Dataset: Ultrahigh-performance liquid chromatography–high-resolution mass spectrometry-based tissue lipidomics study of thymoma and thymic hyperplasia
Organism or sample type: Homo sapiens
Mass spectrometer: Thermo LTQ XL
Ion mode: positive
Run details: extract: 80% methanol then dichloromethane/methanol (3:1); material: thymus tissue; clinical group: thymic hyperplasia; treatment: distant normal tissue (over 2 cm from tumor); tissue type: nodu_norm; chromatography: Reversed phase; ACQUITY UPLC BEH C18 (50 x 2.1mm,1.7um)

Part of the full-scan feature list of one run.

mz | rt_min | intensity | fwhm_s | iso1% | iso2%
615.454 | 1.71 | 4.3e4 | 6 | 51 | -
500.465 | 1.71 | 7.4e3 | 6 | - | -
425.303 | 1.71 | 5.6e3 | 8 | - | -
442.343 | 1.71 | 3.7e3 | 6 | - | -
565.565 | 1.73 | 1.9e4 | 7 | 23 | -
540.424 | 1.73 | 1.5e4 | 8 | 28 | -
125.986 | 1.73 | 1.5e4 | 62 | - | -
441.334 | 1.73 | 6.8e3 | 8 | - | -
423.324 | 1.73 | 6.7e3 | 7 | - | -
329.352 | 1.73 | 6.0e3 | 8 | - | -
355.330 | 1.73 | 5.8e3 | 7 | - | -
447.324 | 1.73 | 5.6e3 | 7 | - | -
790.555 | 1.73 | 4.9e3 | 13 | - | -
450.377 | 1.73 | 4.8e3 | 8 | - | -
508.434 | 1.73 | 4.8e3 | 7 | - | -
387.267 | 1.73 | 4.1e3 | 4 | - | -
1168.848 | 1.75 | 5.4e3 | 8 | 69 | -
401.340 | 1.77 | 8.7e3 | 6 | - | -
460.319 | 1.77 | 8.3e3 | 8 | - | -
512.392 | 1.77 | 8.2e3 | 8 | 34 | -
524.450 | 1.77 | 4.9e3 | 7 | - | -
301.321 | 1.79 | 3.4e4 | 7 | 11 | -
591.580 | 1.79 | 1.8e4 | 9 | 27 | 22
536.369 | 1.79 | 1.3e4 | 7 | - | -
510.354 | 1.79 | 1.2e4 | 7 | 22 | -
355.368 | 1.81 | 6.0e4 | 10 | 15 | -
332.291 | 1.81 | 1.2e4 | 7 | - | -
560.257 | 1.81 | 4.9e3 | 12 | - | -
472.392 | 1.81 | 4.6e3 | 7 | - | -
653.574 | 1.81 | 3.7e3 | 5 | - | -
641.593 | 1.81 | 3.7e3 | 4 | - | -
486.335 | 1.82 | 1.1e4 | 11 | 21 | -
276.268 | 1.82 | 7.9e3 | 8 | - | -
394.262 | 1.82 | 5.8e3 | 9 | - | -
571.427 | 1.84 | 2.1e4 | 9 | 57 | -
1124.822 | 1.84 | 6.8e3 | 8 | 67 | -
798.561 | 1.84 | 5.8e3 | 26 | 47 | -
473.339 | 1.84 | 5.5e3 | 8 | - | -
198.699 | 1.84 | 3.8e3 | 22 | - | -
413.282 | 1.84 | 3.7e3 | 5 | - | -
522.202 | 1.86 | 1.3e4 | 8 | 27 | 26
562.384 | 1.88 | 4.5e3 | 9 | - | -
549.414 | 1.90 | 3.0e4 | 6 | 46 | -
1080.794 | 1.90 | 7.3e3 | 9 | 67 | -
484.397 | 1.92 | 8.2e3 | 7 | 32 | -
527.401 | 1.93 | 2.2e4 | 8 | 50 | -
1036.768 | 1.93 | 1.0e4 | 9 | 57 | 17
196.815 | 1.93 | 5.3e3 | 11 | - | -
482.454 | 1.95 | 5.1e3 | 8 | - | -
686.584 | 1.97 | 5.2e3 | 8 | 59 | -
372.292 | 1.99 | 2.1e4 | 7 | - | -
992.743 | 1.99 | 1.3e4 | 8 | 48 | -
505.388 | 1.99 | 1.2e4 | 9 | 52 | -
747.588 | 1.99 | 1.1e4 | 6 | 31 | -
763.561 | 1.99 | 9.5e3 | 6 | 38 | -
158.117 | 1.99 | 7.0e3 | 85 | - | -
381.296 | 1.99 | 5.9e3 | 5 | - | -
738.581 | 1.99 | 4.9e3 | 9 | 45 | -
801.573 | 1.99 | 4.1e3 | 6 | - | -
809.565 | 1.99 | 3.9e3 | 5 | - | -
359.314 | 1.99 | 3.7e3 | 9 | - | -
741.581 | 2.01 | 6.5e4 | 7 | 35 | 7
429.278 | 2.01 | 6.5e4 | 9 | 14 | -
489.335 | 2.01 | 3.5e4 | 9 | 19 | -
742.634 | 2.01 | 2.7e4 | 8 | 41 | 9
376.341 | 2.01 | 2.5e4 | 7 | 14 | -
563.256 | 2.01 | 1.2e4 | 11 | 29 | -
443.266 | 2.01 | 1.1e4 | 9 | 19 | -
747.593 | 2.01 | 9.4e3 | 7 | 37 | -
788.675 | 2.01 | 4.2e3 | 10 | 64 | -
475.282 | 2.03 | 7.4e3 | 8 | 24 | -
136.061 | 2.03 | 5.1e3 | 41 | - | -
857.548 | 2.03 | 4.3e3 | 8 | 64 | -
497.264 | 2.03 | 3.9e3 | 15 | - | -
769.668 | 2.05 | 1.4e4 | 9 | - | -
540.423 | 2.07 | 5.3e3 | 8 | 41 | -
468.403 | 2.07 | 3.8e3 | 7 | - | -
948.717 | 2.09 | 1.5e4 | 8 | 48 | 24
483.375 | 2.09 | 1.1e4 | 9 | 40 | -
524.428 | 2.09 | 6.9e3 | 9 | 31 | -
504.404 | 2.09 | 4.3e3 | 15 | - | -
186.148 | 2.10 | 3.9e3 | 34 | - | -
355.330 | 2.10 | 3.9e3 | 6 | - | -
506.418 | 2.12 | 3.7e3 | 13 | 42 | -
904.690 | 2.14 | 1.3e4 | 9 | 49 | 11
712.600 | 2.14 | 4.2e3 | 10 | 46 | -
460.268 | 2.16 | 1.8e4 | 58 | - | -
538.142 | 2.16 | 4.2e3 | 16 | - | -
610.554 | 2.20 | 2.9e4 | 8 | 36 | 5
860.664 | 2.22 | 1.6e4 | 8 | 37 | -
151.096 | 2.22 | 6.8e3 | 73 | - | -
139.050 | 2.26 | 3.9e3 | 23 | - | -
816.637 | 2.30 | 1.4e4 | 8 | 45 | 11
290.284 | 2.30 | 9.2e3 | 8 | - | -
184.073 | 2.32 | 1.2e4 | 106 | - | -
125.070 | 2.34 | 5.2e3 | 12 | - | -
772.612 | 2.40 | 1.3e4 | 9 | 43 | -
730.242 | 2.40 | 5.0e3 | 11 | 50 | 36
702.211 | 2.42 | 6.1e3 | 9 | 53 | 32
117.138 | 2.44 | 2.9e4 | 241 | - | -
212.149 | 2.44 | 5.7e3 | 186 | - | -
196.817 | 2.46 | 5.3e3 | 15 | - | -
256.175 | 2.46 | 4.7e3 | 45 | - | -
728.585 | 2.49 | 1.5e4 | 8 | 37 | -
112.075 | 2.55 | 6.1e3 | 78 | - | -
196.818 | 2.55 | 5.0e3 | 5 | - | -
684.559 | 2.59 | 1.5e4 | 9 | 31 | -
419.350 | 2.59 | 3.9e3 | 8 | - | -
420.358 | 2.61 | 2.0e4 | 11 | 20 | -
694.559 | 2.61 | 5.5e3 | 19 | - | -
668.564 | 2.61 | 5.1e3 | 11 | - | -
195.122 | 2.65 | 1.4e4 | 245 | - | -
528.496 | 2.67 | 5.7e3 | 9 | - | -
445.366 | 2.69 | 1.0e4 | 12 | 24 | -
640.533 | 2.71 | 1.2e4 | 9 | 36 | -
688.599 | 2.73 | 4.0e3 | 8 | 60 | -
516.424 | 2.75 | 1.5e4 | 12 | 24 | -
150.112 | 2.75 | 5.5e3 | 40 | - | -
774.563 | 2.79 | 3.9e4 | 9 | 36 | 9
567.543 | 2.79 | 4.8e3 | 12 | 33 | -
143.154 | 2.81 | 2.2e4 | 204 | - | -
596.507 | 2.81 | 1.1e4 | 8 | 24 | -
772.545 | 2.85 | 7.6e3 | 12 | 48 | -
123.091 | 2.87 | 4.3e3 | 41 | - | -
800.577 | 2.89 | 1.6e4 | 13 | 38 | 12
475.355 | 2.89 | 4.6e3 | 9 | - | -
675.674 | 2.91 | 3.7e4 | 7 | 38 | 6
100.111 | 2.91 | 2.3e4 | 247 | - | -
312.325 | 2.91 | 1.6e4 | 7 | - | -
649.658 | 2.91 | 1.5e4 | 7 | 39 | -
159.149 | 2.91 | 1.3e4 | 127 | - | -
624.538 | 2.91 | 8.8e3 | 9 | 23 | -
355.367 | 2.91 | 6.2e3 | 9 | - | -
196.816 | 2.91 | 4.9e3 | 22 | - | -
383.399 | 2.93 | 4.7e4 | 11 | 13 | -
552.480 | 2.93 | 8.5e3 | 8 | 36 | -
304.299 | 2.95 | 1.3e4 | 12 | - | -
104.070 | 2.96 | 1.9e4 | 313 | - | -
446.373 | 2.96 | 9.8e3 | 11 | 35 | -
427.355 | 2.96 | 5.0e3 | 12 | 30 | -
799.565 | 2.96 | 3.9e3 | 21 | - | -
144.101 | 3.00 | 1.1e4 | 151 | - | -
490.423 | 3.00 | 4.3e3 | 17 | 33 | -
184.169 | 3.02 | 8.2e3 | 270 | - | -
714.615 | 3.02 | 5.9e3 | 11 | 51 | -
184.180 | 3.04 | 3.6e4 | 228 | - | -
474.392 | 3.04 | 1.1e4 | 9 | 30 | -
682.611 | 3.06 | 1.3e4 | 9 | 50 | 10
240.180 | 3.06 | 8.5e3 | 127 | - | -
510.485 | 3.06 | 5.5e3 | 16 | 39 | -
508.455 | 3.06 | 4.5e3 | 9 | 30 | -
429.334 | 3.06 | 3.9e3 | 12 | - | -
774.562 | 3.08 | 2.9e4 | 11 | 36 | -
508.433 | 3.08 | 3.8e3 | 12 | - | -
125.107 | 3.10 | 2.4e4 | 284 | - | -
114.110 | 3.12 | 9.2e3 | 110 | - | -
134.986 | 3.12 | 8.5e3 | 152 | - | -
670.465 | 3.18 | 2.1e4 | 9 | 39 | 8
642.434 | 3.18 | 6.3e3 | 8 | 43 | -
102.129 | 3.18 | 4.8e3 | 21 | - | -
194.117 | 3.18 | 4.1e3 | 31 | - | -
168.123 | 3.20 | 9.0e3 | 104 | - | -
131.117 | 3.20 | 6.0e3 | 93 | - | -
676.548 | 3.20 | 4.6e3 | 11 | - | -
196.817 | 3.20 | 4.5e3 | 6 | - | -
265.008 | 3.22 | 1.4e4 | 141 | - | -
580.512 | 3.22 | 8.3e3 | 9 | 27 | -
116.126 | 3.22 | 6.5e3 | 127 | - | -
468.475 | 3.26 | 7.8e3 | 10 | 20 | -
772.545 | 3.30 | 6.7e3 | 15 | 42 | -
196.820 | 3.30 | 4.8e3 | 14 | 35 | -
144.138 | 3.30 | 4.7e3 | 95 | - | -
118.086 | 3.32 | 7.2e4 | 8 | - | -
156.149 | 3.32 | 1.2e4 | 122 | - | -
698.496 | 3.32 | 6.9e3 | 11 | 50 | -
132.138 | 3.32 | 6.8e3 | 84 | - | -
198.701 | 3.32 | 3.7e3 | 40 | - | -
109.075 | 3.34 | 5.8e3 | 127 | - | -
516.424 | 3.38 | 2.6e4 | 11 | 21 | -
434.374 | 3.40 | 6.8e4 | 13 | 17 | -
478.423 | 3.40 | 4.1e3 | 9 | 41 | -
132.101 | 3.42 | 6.3e4 | 47 | - | -
433.366 | 3.42 | 5.5e4 | 8 | - | -
488.392 | 3.42 | 5.3e3 | 12 | - | -
196.816 | 3.42 | 5.0e3 | 17 | - | -
138.054 | 3.46 | 7.0e3 | 34 | - | -
139.122 | 3.50 | 4.8e4 | 173 | - | -
141.113 | 3.50 | 1.1e4 | 122 | - | -
798.561 | 3.54 | 9.1e3 | 19 | 53 | -
196.154 | 3.54 | 7.5e3 | 58 | - | -
417.335 | 3.56 | 4.3e4 | 8 | 13 | -
157.133 | 3.56 | 2.1e4 | 227 | - | -
490.423 | 3.56 | 7.0e3 | 9 | - | -
612.161 | 3.60 | 5.7e3 | 13 | - | -
182.165 | 3.61 | 1.3e4 | 229 | - | -
508.433 | 3.61 | 6.6e3 | 12 | 42 | -
116.106 | 3.65 | 3.0e4 | 283 | - | -
126.054 | 3.65 | 7.2e3 | 147 | - | -
536.486 | 3.65 | 4.0e3 | 12 | - | -
664.578 | 3.69 | 7.1e3 | 11 | - | -
